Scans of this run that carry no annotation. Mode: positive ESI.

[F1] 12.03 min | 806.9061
mz_values: [157.1264,175.1377,405.2482,409.2727,446.2884,447.2964,475.3065,525.3572,533.3532,563.3778,621.4217,744.8503,759.8605,795.5506]
intensity_values: [573,746,663,792,731,541,731,596,609,650,686,538,1000,724]

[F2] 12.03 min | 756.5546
mz_values: [117.0952,175.1385,380.2500,402.2655,409.2699,431.2840,438.2915,460.3019,467.3101,489.3258,496.3340,518.3473,525.3566,576.3898]
intensity_values: [814,617,678,853,626,1000,817,798,862,641,664,766,641,646]

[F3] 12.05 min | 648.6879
mz_values: [395.2552,409.2669,417.2679,424.2768,446.2905,453.2947,496.3393,540.3550,645.1801,645.4399,645.6854,646.4317,646.9325,648.6895]
intensity_values: [60,38,37,38,38,51,40,48,168,187,175,91,70,1000]

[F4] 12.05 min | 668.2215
mz_values: [226.9546,313.2041,389.2495,409.2703,438.2863,447.2898,460.3055,467.3098,496.3283,554.3732,563.3660,583.3981,621.4125,648.9404]
intensity_values: [1000,370,356,416,468,531,335,523,440,587,367,509,422,339]

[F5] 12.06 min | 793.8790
mz_values: [99.0845,117.0955,175.1364,424.2740,438.2885,447.2939,467.3130,482.3222,511.3386,540.3594,744.8470,745.1835,745.5146,793.8796]
intensity_values: [46,51,49,59,70,45,57,55,47,64,132,172,85,1000]

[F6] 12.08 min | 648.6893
mz_values: [117.0962,424.2786,446.2901,453.2961,475.3117,482.3174,496.3332,497.3251,645.1906,645.4374,645.6882,645.9392,646.4301,648.6883]
intensity_values: [32,32,44,39,37,37,42,35,65,91,64,43,52,1000]

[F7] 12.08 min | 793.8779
mz_values: [117.0961,409.2707,424.2755,438.2928,453.2953,467.3114,482.3162,496.3334,525.3518,540.3638,744.8480,745.1823,745.5184,793.8795]
intensity_values: [52,58,43,52,46,46,63,46,43,44,79,111,69,1000]

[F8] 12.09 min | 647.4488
mz_values: [388.2461,395.2549,424.2712,446.2857,475.3079,511.3416,533.3497,569.3807,583.3868,644.9354,645.1831,645.4365,645.6897,645.9468]
intensity_values: [268,196,197,211,268,340,199,233,194,520,931,1000,469,214]

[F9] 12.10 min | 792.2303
mz_values: [117.0956,157.1257,175.1371,409.2689,424.2761,438.2895,447.2960,453.2958,482.3179,496.3375,511.3378,744.8499,745.1827,745.5213]
intensity_values: [566,570,649,469,469,513,502,654,552,533,487,856,1000,504]

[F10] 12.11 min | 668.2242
mz_values: [87.0494,117.0952,226.9551,409.2688,438.2944,438.7926,447.2898,467.3145,496.3317,525.3532,554.3728,621.4039,648.6909,648.9382]
intensity_values: [506,961,1000,744,911,493,490,611,898,664,534,485,633,525]

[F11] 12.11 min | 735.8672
mz_values: [117.0948,175.1370,233.1805,389.2553,409.2708,438.2926,447.2961,467.3134,496.3337,505.3383,525.3531,563.3797,621.4210,679.4659]
intensity_values: [671,669,642,575,742,841,916,835,1000,849,690,646,585,631]

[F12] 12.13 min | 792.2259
mz_values: [117.0953,157.1268,175.1373,395.2558,409.2728,424.2741,438.2926,467.3130,482.3181,496.3329,511.3391,540.3565,744.8475,745.1830]
intensity_values: [1000,540,658,597,695,639,591,673,607,824,679,562,661,677]

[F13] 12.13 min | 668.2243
mz_values: [117.0951,226.9549,380.2508,438.2911,447.2874,467.3151,496.3302,505.3315,525.8525,563.3693,621.4147,639.3930,648.6962,648.9363]
intensity_values: [1000,701,617,655,685,648,719,803,614,586,807,586,787,524]

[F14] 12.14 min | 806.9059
mz_values: [99.0853,117.0954,157.1270,175.1375,409.2693,417.2684,446.2895,447.2954,467.3133,475.8130,496.3345,504.3273,505.3387,591.3931]
intensity_values: [852,859,936,1000,674,839,830,698,625,581,577,620,584,679]

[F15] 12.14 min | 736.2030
mz_values: [117.0952,175.1368,233.1773,380.2483,389.2537,409.2695,438.2910,447.2957,467.3107,496.3341,505.3356,525.3521,563.3806,621.4180]
intensity_values: [946,740,573,534,607,639,594,1000,942,610,769,654,642,686]

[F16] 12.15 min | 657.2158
mz_values: [117.0957,380.2484,409.2696,409.7736,431.2847,438.2875,447.2969,467.3102,467.8167,482.3176,496.3318,541.3491,554.3740,583.3986]
intensity_values: [756,596,666,585,731,1000,708,562,599,571,930,594,587,678]

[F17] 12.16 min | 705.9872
mz_values: [87.0485,117.0949,175.1355,226.9551,409.2701,446.2882,461.2996,496.8342,505.3293,703.4737,703.7238,703.9728,704.2234,704.4799]
intensity_values: [540,652,442,654,348,636,377,355,473,815,1000,971,801,964]

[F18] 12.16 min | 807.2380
mz_values: [115.0801,117.0964,157.1267,175.1375,233.1795,417.2710,447.2970,475.3099,504.3286,533.3533,554.3735,563.3792,737.5031,795.5452]
intensity_values: [491,1000,441,730,450,509,553,705,724,432,428,532,445,429]

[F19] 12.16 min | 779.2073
mz_values: [117.0947,157.1264,175.1370,409.2712,431.2792,438.2889,438.7918,460.3018,467.3097,489.3262,496.3297,759.5244,759.8627,779.2062]
intensity_values: [82,65,66,63,76,81,59,76,87,66,77,79,64,1000]

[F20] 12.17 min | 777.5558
mz_values: [117.0949,175.1375,186.1280,233.1786,438.2905,467.3094,489.3273,496.3339,518.3477,525.3574,679.4587,774.1966,774.5344,774.8615]
intensity_values: [512,657,398,417,379,488,479,392,432,389,430,696,1000,613]

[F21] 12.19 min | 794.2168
mz_values: [117.0957,395.2549,409.2701,438.2920,447.2940,453.2957,467.3145,482.3180,496.3363,511.3381,598.4010,744.8497,745.1776,794.2141]
intensity_values: [48,52,44,51,49,53,47,72,52,58,49,43,58,1000]

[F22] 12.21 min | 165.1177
mz_values: [66.0394,107.0645,108.0677,124.0912,125.0838,148.0877]
intensity_values: [49,1000,69,769,60,161]

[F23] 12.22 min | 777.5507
mz_values: [117.0941,175.1360,402.7626,438.2892,460.3053,467.3111,518.3411,525.3524,737.5128,759.5304,760.1902,774.1974,774.5291,774.8647]
intensity_values: [441,509,353,326,405,681,390,413,340,355,360,793,1000,661]

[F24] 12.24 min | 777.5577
mz_values: [108.0904,137.1116,175.1377,233.1750,431.2821,438.2888,489.3294,518.3452,525.3544,679.4654,759.8575,774.1995,774.5413,774.8625]
intensity_values: [317,436,296,296,366,366,359,310,484,418,474,1000,777,446]

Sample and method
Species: Mus musculus
MS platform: impact
Preparation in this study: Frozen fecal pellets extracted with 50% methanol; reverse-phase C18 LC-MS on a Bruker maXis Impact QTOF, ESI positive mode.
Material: feces
Treatment: Trypanosoma cruzi infection (CL+Luc)
Health: Chagas disease (infected)
Latitude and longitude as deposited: 32.84 N, 117.26 W
Time: day 10 post-infection
Infection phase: post
Method: LC-MS C18 positive ESI, maXis Impact
Extract: 50% methanol
